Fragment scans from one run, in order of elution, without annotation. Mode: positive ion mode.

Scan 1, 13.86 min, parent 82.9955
| m/z | rel. int. |
|---|---|
| 76.5145 | 143 |
| 77.9981 | 999 |
| 79.6275 | 43 |
| 82.9983 | 449 |

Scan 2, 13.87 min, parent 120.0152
| m/z | rel. int. |
|---|---|
| 96.0083 | 184 |
| 97.0184 | 121 |
| 99.0103 | 335 |
| 108.0140 | 999 |
| 111.9648 | 124 |
| 112.9779 | 288 |
| 113.9640 | 194 |
| 114.9779 | 154 |
| 117.0155 | 184 |
| 118.0214 | 235 |

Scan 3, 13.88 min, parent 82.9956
| m/z | rel. int. |
|---|---|
| 77.9981 | 999 |
| 78.9994 | 74 |
| 82.9959 | 224 |

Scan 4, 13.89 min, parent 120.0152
| m/z | rel. int. |
|---|---|
| 77.9996 | 105 |
| 97.0166 | 207 |
| 99.0087 | 137 |
| 108.0140 | 999 |
| 109.0116 | 178 |
| 112.9761 | 115 |
| 113.9400 | 165 |
| 114.9794 | 121 |
| 117.0113 | 162 |
| 118.0158 | 130 |

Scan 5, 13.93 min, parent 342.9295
| m/z | rel. int. |
|---|---|
| 186.8808 | 259 |
| 202.8913 | 217 |
| 204.8867 | 515 |
| 222.8965 | 532 |
| 232.8828 | 234 |
| 240.9118 | 292 |
| 260.8807 | 999 |
| 278.8820 | 726 |
| 296.8976 | 840 |
| 301.8932 | 256 |

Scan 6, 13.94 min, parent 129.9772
| m/z | rel. int. |
|---|---|
| 87.0034 | 310 |
| 88.0010 | 300 |
| 108.9971 | 459 |
| 110.0208 | 579 |
| 114.0897 | 310 |
| 117.9502 | 320 |
| 118.0059 | 469 |
| 118.9682 | 999 |
| 119.0115 | 958 |
| 127.0059 | 389 |

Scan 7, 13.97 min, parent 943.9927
| m/z | rel. int. |
|---|---|
| 629.5167 | 134 |
| 672.5010 | 118 |
| 738.4886 | 138 |
| 813.5357 | 130 |
| 831.2247 | 118 |
| 839.8636 | 174 |
| 848.1309 | 150 |
| 852.8526 | 118 |
| 922.0021 | 209 |
| 943.9919 | 999 |

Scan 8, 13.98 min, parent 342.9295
| m/z | rel. int. |
|---|---|
| 204.8871 | 227 |
| 208.8819 | 277 |
| 214.8820 | 190 |
| 216.8869 | 294 |
| 246.8720 | 257 |
| 260.8769 | 665 |
| 276.9348 | 207 |
| 278.8889 | 999 |
| 296.8978 | 675 |
| 301.9058 | 194 |

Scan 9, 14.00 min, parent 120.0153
| m/z | rel. int. |
|---|---|
| 88.0041 | 118 |
| 90.9022 | 115 |
| 96.9414 | 89 |
| 97.9498 | 95 |
| 107.8819 | 83 |
| 108.0141 | 999 |
| 109.0034 | 95 |
| 111.9668 | 356 |
| 113.9643 | 194 |
| 117.0126 | 102 |

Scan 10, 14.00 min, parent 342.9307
| m/z | rel. int. |
|---|---|
| 186.8722 | 115 |
| 204.8863 | 230 |
| 214.8904 | 138 |
| 215.8768 | 142 |
| 222.8998 | 162 |
| 238.9123 | 119 |
| 243.8949 | 136 |
| 260.8794 | 723 |
| 278.8864 | 999 |
| 296.8980 | 631 |

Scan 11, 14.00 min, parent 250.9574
| m/z | rel. int. |
|---|---|
| 117.9643 | 220 |
| 168.9240 | 385 |
| 185.9267 | 465 |
| 187.9945 | 155 |
| 208.9122 | 215 |
| 208.9493 | 270 |
| 211.0547 | 155 |
| 227.9384 | 999 |
| 228.9393 | 190 |
| 229.9059 | 225 |

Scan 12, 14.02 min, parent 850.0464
| m/z | rel. int. |
|---|---|
| 480.0277 | 81 |
| 637.6882 | 83 |
| 651.3482 | 102 |
| 668.0486 | 79 |
| 675.9863 | 96 |
| 693.9877 | 100 |
| 762.3431 | 104 |
| 808.0015 | 999 |
| 808.9994 | 289 |
| 850.0540 | 230 |

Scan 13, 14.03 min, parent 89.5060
| m/z | rel. int. |
|---|---|
| 77.9980 | 356 |
| 82.9961 | 66 |
| 86.0052 | 39 |
| 87.0033 | 999 |

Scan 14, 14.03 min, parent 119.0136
| m/z | rel. int. |
|---|---|
| 76.9407 | 352 |
| 89.9649 | 324 |
| 90.9024 | 247 |
| 97.0165 | 676 |
| 99.0062 | 333 |
| 100.0735 | 314 |
| 108.0116 | 999 |
| 110.9840 | 238 |
| 112.9780 | 390 |
| 119.0126 | 761 |

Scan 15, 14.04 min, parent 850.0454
| m/z | rel. int. |
|---|---|
| 624.5640 | 90 |
| 675.9821 | 95 |
| 686.8209 | 116 |
| 689.7509 | 142 |
| 762.7250 | 126 |
| 782.8235 | 90 |
| 807.9256 | 93 |
| 808.0026 | 999 |
| 809.0066 | 199 |
| 850.0511 | 330 |

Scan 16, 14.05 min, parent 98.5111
| m/z | rel. int. |
|---|---|
| 77.9983 | 166 |
| 82.9936 | 35 |
| 86.0055 | 128 |
| 87.0028 | 999 |
| 88.0039 | 125 |
| 95.0085 | 59 |
| 96.0075 | 159 |
| 97.0093 | 38 |

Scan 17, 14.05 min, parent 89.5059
| m/z | rel. int. |
|---|---|
| 77.0014 | 32 |
| 77.9981 | 358 |
| 82.9963 | 62 |
| 86.0055 | 84 |
| 87.0033 | 999 |
| 88.0045 | 31 |

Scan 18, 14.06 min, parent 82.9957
| m/z | rel. int. |
|---|---|
| 75.4812 | 116 |
| 76.5138 | 145 |
| 77.0151 | 145 |
| 77.9976 | 999 |
| 78.4976 | 97 |
| 82.9947 | 150 |

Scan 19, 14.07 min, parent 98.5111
| m/z | rel. int. |
|---|---|
| 77.9990 | 167 |
| 78.9982 | 57 |
| 82.9949 | 43 |
| 86.0053 | 46 |
| 87.0034 | 999 |
| 90.0077 | 44 |
| 96.0078 | 327 |

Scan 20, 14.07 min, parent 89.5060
| m/z | rel. int. |
|---|---|
| 77.9982 | 313 |
| 82.9955 | 75 |
| 86.0051 | 70 |
| 87.0033 | 999 |

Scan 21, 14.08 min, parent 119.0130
| m/z | rel. int. |
|---|---|
| 89.9057 | 309 |
| 94.9339 | 225 |
| 96.0073 | 492 |
| 99.0104 | 436 |
| 108.0146 | 999 |
| 110.9853 | 492 |
| 112.9754 | 295 |
| 113.9630 | 450 |
| 116.0147 | 380 |
| 119.0115 | 928 |

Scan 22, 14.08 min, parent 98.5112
| m/z | rel. int. |
|---|---|
| 77.9982 | 603 |
| 78.9977 | 43 |
| 82.9945 | 66 |
| 86.0078 | 62 |
| 87.0033 | 999 |
| 88.0035 | 135 |
| 88.9494 | 34 |
| 90.9440 | 34 |
| 96.0090 | 310 |
| 97.0083 | 107 |

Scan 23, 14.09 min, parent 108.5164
| m/z | rel. int. |
|---|---|
| 77.0038 | 102 |
| 77.9962 | 102 |
| 81.9991 | 61 |
| 82.9997 | 53 |
| 86.0051 | 252 |
| 87.0040 | 999 |
| 90.9467 | 55 |
| 96.0085 | 412 |
| 98.0138 | 73 |
| 99.9462 | 57 |

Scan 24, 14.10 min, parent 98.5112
| m/z | rel. int. |
|---|---|
| 77.0055 | 31 |
| 77.9982 | 465 |
| 81.9987 | 47 |
| 86.0053 | 33 |
| 86.0227 | 40 |
| 87.0038 | 999 |
| 88.0017 | 39 |
| 90.9459 | 57 |
| 96.0090 | 427 |
| 97.0078 | 55 |

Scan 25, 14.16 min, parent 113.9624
| m/z | rel. int. |
|---|---|
| 89.9607 | 15 |
| 90.9473 | 207 |
| 91.9490 | 20 |
| 91.9997 | 29 |
| 99.0075 | 22 |
| 100.9404 | 105 |
| 108.9551 | 39 |
| 113.9621 | 999 |

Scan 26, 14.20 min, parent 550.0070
| m/z | rel. int. |
|---|---|
| 95.0110 | 84 |
| 115.9613 | 259 |
| 525.9827 | 152 |
| 526.9910 | 999 |
| 527.4191 | 89 |
| 527.4881 | 307 |
| 527.9983 | 220 |
| 536.9901 | 84 |
| 537.9946 | 86 |
| 538.4969 | 165 |

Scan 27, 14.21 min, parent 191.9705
| m/z | rel. int. |
|---|---|
| 132.9576 | 151 |
| 133.9272 | 155 |
| 142.9519 | 235 |
| 149.9583 | 338 |
| 150.9319 | 310 |
| 167.9786 | 227 |
| 168.9432 | 458 |
| 173.9595 | 999 |
| 174.9773 | 243 |
| 191.9698 | 840 |

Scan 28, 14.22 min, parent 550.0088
| m/z | rel. int. |
|---|---|
| 115.9584 | 396 |
| 133.9638 | 76 |
| 525.9865 | 114 |
| 526.9933 | 999 |
| 527.4912 | 276 |
| 527.9954 | 163 |
| 528.4986 | 88 |
| 538.0021 | 82 |
| 538.5004 | 80 |
| 539.9973 | 96 |

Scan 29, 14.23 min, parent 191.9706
| m/z | rel. int. |
|---|---|
| 131.0003 | 109 |
| 132.9582 | 276 |
| 142.9521 | 194 |
| 143.9518 | 104 |
| 148.9839 | 117 |
| 150.9350 | 271 |
| 164.9814 | 128 |
| 168.9447 | 106 |
| 173.9616 | 537 |
| 191.9693 | 999 |

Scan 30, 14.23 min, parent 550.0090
| m/z | rel. int. |
|---|---|
| 115.9592 | 502 |
| 133.9709 | 144 |
| 319.9344 | 65 |
| 518.0186 | 74 |
| 526.9929 | 999 |
| 527.4939 | 352 |
| 527.9955 | 239 |
| 531.9737 | 67 |
| 538.5033 | 200 |
| 539.4911 | 121 |

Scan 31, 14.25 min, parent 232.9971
| m/z | rel. int. |
|---|---|
| 83.0858 | 204 |
| 132.9573 | 396 |
| 150.9688 | 304 |
| 172.9718 | 236 |
| 173.9616 | 272 |
| 190.9930 | 216 |
| 191.9700 | 999 |
| 192.9715 | 324 |
| 209.9926 | 208 |
| 214.9915 | 248 |

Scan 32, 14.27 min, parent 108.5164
| m/z | rel. int. |
|---|---|
| 77.0003 | 287 |
| 77.9991 | 197 |
| 86.0061 | 399 |
| 87.0047 | 999 |
| 95.0105 | 144 |
| 95.0285 | 159 |
| 98.0124 | 149 |
| 100.9411 | 85 |

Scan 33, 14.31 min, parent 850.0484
| m/z | rel. int. |
|---|---|
| 246.9186 | 69 |
| 359.9642 | 76 |
| 411.9511 | 72 |
| 563.9747 | 83 |
| 655.9763 | 119 |
| 675.9764 | 157 |
| 698.6725 | 124 |
| 807.9986 | 999 |
| 808.9800 | 136 |
| 850.0533 | 389 |

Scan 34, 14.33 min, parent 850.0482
| m/z | rel. int. |
|---|---|
| 422.3326 | 41 |
| 497.0114 | 41 |
| 543.9672 | 70 |
| 563.9686 | 45 |
| 580.6129 | 42 |
| 675.9590 | 50 |
| 675.9889 | 68 |
| 808.0018 | 999 |
| 809.0167 | 181 |
| 850.0532 | 330 |

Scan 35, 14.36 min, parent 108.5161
| m/z | rel. int. |
|---|---|
| 87.0038 | 999 |
| 88.0054 | 299 |
| 89.0147 | 330 |
| 90.9423 | 185 |
| 96.0069 | 278 |

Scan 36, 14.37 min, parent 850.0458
| m/z | rel. int. |
|---|---|
| 129.9912 | 70 |
| 319.9368 | 95 |
| 543.9738 | 101 |
| 563.9653 | 147 |
| 655.9886 | 77 |
| 675.9708 | 83 |
| 807.9310 | 70 |
| 808.0014 | 999 |
| 809.0101 | 151 |
| 850.0473 | 512 |

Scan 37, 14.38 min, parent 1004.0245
| m/z | rel. int. |
|---|---|
| 84.0800 | 86 |
| 84.9112 | 110 |
| 171.0812 | 129 |
| 738.4456 | 98 |
| 842.0496 | 86 |
| 887.5134 | 92 |
| 921.9997 | 95 |
| 923.0554 | 120 |
| 943.9894 | 999 |
| 945.0006 | 313 |

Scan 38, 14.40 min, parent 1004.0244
| m/z | rel. int. |
|---|---|
| 83.0198 | 108 |
| 84.0810 | 216 |
| 310.9089 | 128 |
| 749.0776 | 116 |
| 834.4833 | 124 |
| 851.8281 | 128 |
| 866.6308 | 120 |
| 922.0148 | 108 |
| 943.9924 | 999 |
| 945.0035 | 380 |

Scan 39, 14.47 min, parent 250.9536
| m/z | rel. int. |
|---|---|
| 150.9139 | 255 |
| 168.9233 | 579 |
| 178.9236 | 300 |
| 186.9365 | 420 |
| 207.9928 | 175 |
| 209.9259 | 659 |
| 210.9366 | 205 |
| 227.9319 | 999 |
| 228.9409 | 155 |
| 245.9485 | 360 |

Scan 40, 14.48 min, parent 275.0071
| m/z | rel. int. |
|---|---|
| 132.9565 | 731 |
| 142.9530 | 353 |
| 149.9567 | 306 |
| 173.9600 | 999 |
| 173.9870 | 272 |
| 191.9706 | 884 |
| 209.9809 | 459 |
| 214.9847 | 595 |
| 233.9841 | 412 |
| 251.9927 | 540 |

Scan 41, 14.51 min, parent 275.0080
| m/z | rel. int. |
|---|---|
| 142.9518 | 362 |
| 155.9736 | 216 |
| 173.9614 | 380 |
| 174.9679 | 157 |
| 191.9702 | 999 |
| 209.9821 | 236 |
| 211.0112 | 121 |
| 214.9815 | 211 |
| 231.0174 | 118 |
| 233.9823 | 290 |

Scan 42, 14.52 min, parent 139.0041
| m/z | rel. int. |
|---|---|
| 98.9744 | 999 |
| 116.9817 | 171 |
| 120.9925 | 69 |
| 126.9737 | 95 |
| 127.0308 | 69 |
| 127.9744 | 109 |
| 134.9928 | 65 |
| 136.0378 | 69 |
| 139.0054 | 257 |

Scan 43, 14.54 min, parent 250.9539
| m/z | rel. int. |
|---|---|
| 168.9250 | 319 |
| 185.9305 | 137 |
| 203.9375 | 330 |
| 209.9254 | 315 |
| 210.9281 | 148 |
| 210.9920 | 137 |
| 211.0290 | 239 |
| 227.9369 | 999 |
| 245.9480 | 300 |
| 246.9483 | 258 |

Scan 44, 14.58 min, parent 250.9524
| m/z | rel. int. |
|---|---|
| 117.0696 | 157 |
| 168.9243 | 271 |
| 169.9260 | 131 |
| 178.9242 | 292 |
| 179.9943 | 144 |
| 181.0028 | 140 |
| 185.9275 | 520 |
| 209.9268 | 207 |
| 227.9380 | 999 |
| 245.9479 | 394 |

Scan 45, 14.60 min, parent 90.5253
| m/z | rel. int. |
|---|---|
| 77.9975 | 385 |
| 78.9989 | 72 |
| 79.0180 | 37 |
| 87.0037 | 999 |
| 88.0041 | 110 |

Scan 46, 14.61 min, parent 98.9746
| m/z | rel. int. |
|---|---|
| 77.9984 | 36 |
| 78.9993 | 24 |
| 86.9931 | 30 |
| 87.0057 | 72 |
| 87.0224 | 40 |
| 90.9450 | 22 |
| 97.0120 | 34 |
| 98.9742 | 999 |

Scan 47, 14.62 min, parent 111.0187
| m/z | rel. int. |
|---|---|
| 77.9994 | 252 |
| 78.9962 | 407 |
| 87.0038 | 999 |
| 96.0078 | 999 |
| 99.0118 | 854 |
| 100.0091 | 213 |
| 102.0327 | 310 |

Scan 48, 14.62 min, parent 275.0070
| m/z | rel. int. |
|---|---|
| 132.9572 | 513 |
| 142.9528 | 256 |
| 155.9737 | 256 |
| 173.9569 | 579 |
| 174.9661 | 329 |
| 191.9710 | 999 |
| 214.9891 | 294 |
| 216.9874 | 175 |
| 233.9812 | 519 |
| 251.9920 | 460 |

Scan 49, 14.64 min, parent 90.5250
| m/z | rel. int. |
|---|---|
| 79.0163 | 91 |
| 82.9941 | 91 |
| 83.9990 | 123 |
| 87.0033 | 999 |

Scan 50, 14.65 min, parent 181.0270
| m/z | rel. int. |
|---|---|
| 97.9668 | 490 |
| 98.9745 | 999 |
| 113.9622 | 125 |
| 116.9845 | 296 |
| 140.0008 | 670 |
| 140.9647 | 199 |
| 141.9590 | 564 |
| 157.9790 | 199 |
| 158.0091 | 600 |
| 159.0101 | 119 |

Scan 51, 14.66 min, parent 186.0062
| m/z | rel. int. |
|---|---|
| 84.9582 | 234 |
| 98.9730 | 402 |
| 125.9876 | 205 |
| 134.9984 | 214 |
| 143.9573 | 338 |
| 144.9842 | 312 |
| 145.0072 | 492 |
| 163.0179 | 999 |
| 164.0328 | 214 |
| 181.0288 | 321 |

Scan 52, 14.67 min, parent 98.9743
| m/z | rel. int. |
|---|---|
| 86.9943 | 22 |
| 88.9293 | 25 |
| 98.9741 | 999 |

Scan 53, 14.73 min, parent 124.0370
| m/z | rel. int. |
|---|---|
| 80.0413 | 74 |
| 96.9947 | 33 |
| 112.0242 | 74 |
| 113.9620 | 84 |
| 124.0370 | 999 |

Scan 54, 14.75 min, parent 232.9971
| m/z | rel. int. |
|---|---|
| 132.9559 | 518 |
| 137.0316 | 133 |
| 140.9548 | 163 |
| 169.9556 | 144 |
| 173.9594 | 999 |
| 185.9892 | 133 |
| 190.9829 | 148 |
| 191.9711 | 370 |
| 206.9937 | 141 |
| 207.9795 | 159 |

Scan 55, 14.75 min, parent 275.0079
| m/z | rel. int. |
|---|---|
| 132.9557 | 278 |
| 155.9711 | 165 |
| 173.9606 | 553 |
| 173.9835 | 337 |
| 174.9759 | 165 |
| 191.9715 | 999 |
| 192.9818 | 172 |
| 214.9847 | 648 |
| 232.9966 | 179 |
| 233.9889 | 230 |

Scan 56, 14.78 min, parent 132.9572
| m/z | rel. int. |
|---|---|
| 84.9913 | 75 |
| 90.9471 | 191 |
| 118.9114 | 55 |
| 118.9942 | 39 |
| 121.0276 | 94 |
| 132.9561 | 999 |

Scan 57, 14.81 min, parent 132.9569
| m/z | rel. int. |
|---|---|
| 86.0949 | 823 |
| 90.9442 | 124 |
| 91.1169 | 44 |
| 114.9462 | 80 |
| 132.9570 | 999 |

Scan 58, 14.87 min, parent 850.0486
| m/z | rel. int. |
|---|---|
| 463.0466 | 124 |
| 523.9534 | 86 |
| 563.9598 | 115 |
| 582.8646 | 95 |
| 655.9767 | 79 |
| 693.9933 | 93 |
| 694.9851 | 97 |
| 807.9977 | 999 |
| 808.9932 | 255 |
| 850.0508 | 375 |

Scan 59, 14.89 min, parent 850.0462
| m/z | rel. int. |
|---|---|
| 563.9690 | 176 |
| 655.9808 | 101 |
| 660.2685 | 73 |
| 675.9844 | 123 |
| 759.9055 | 73 |
| 769.3017 | 83 |
| 807.9993 | 999 |
| 809.0140 | 101 |
| 809.9947 | 160 |
| 850.0438 | 481 |

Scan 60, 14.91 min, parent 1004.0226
| m/z | rel. int. |
|---|---|
| 84.0615 | 75 |
| 369.6911 | 95 |
| 440.3937 | 86 |
| 470.7159 | 95 |
| 544.8824 | 72 |
| 625.8438 | 107 |
| 780.2430 | 72 |
| 922.0065 | 127 |
| 943.9942 | 999 |
| 944.9970 | 300 |

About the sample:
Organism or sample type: Mus musculus
Mass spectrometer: Bruker impact HD (Q-TOF)
Study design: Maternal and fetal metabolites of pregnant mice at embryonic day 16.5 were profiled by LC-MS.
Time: embryonic day 16.5
Dataset: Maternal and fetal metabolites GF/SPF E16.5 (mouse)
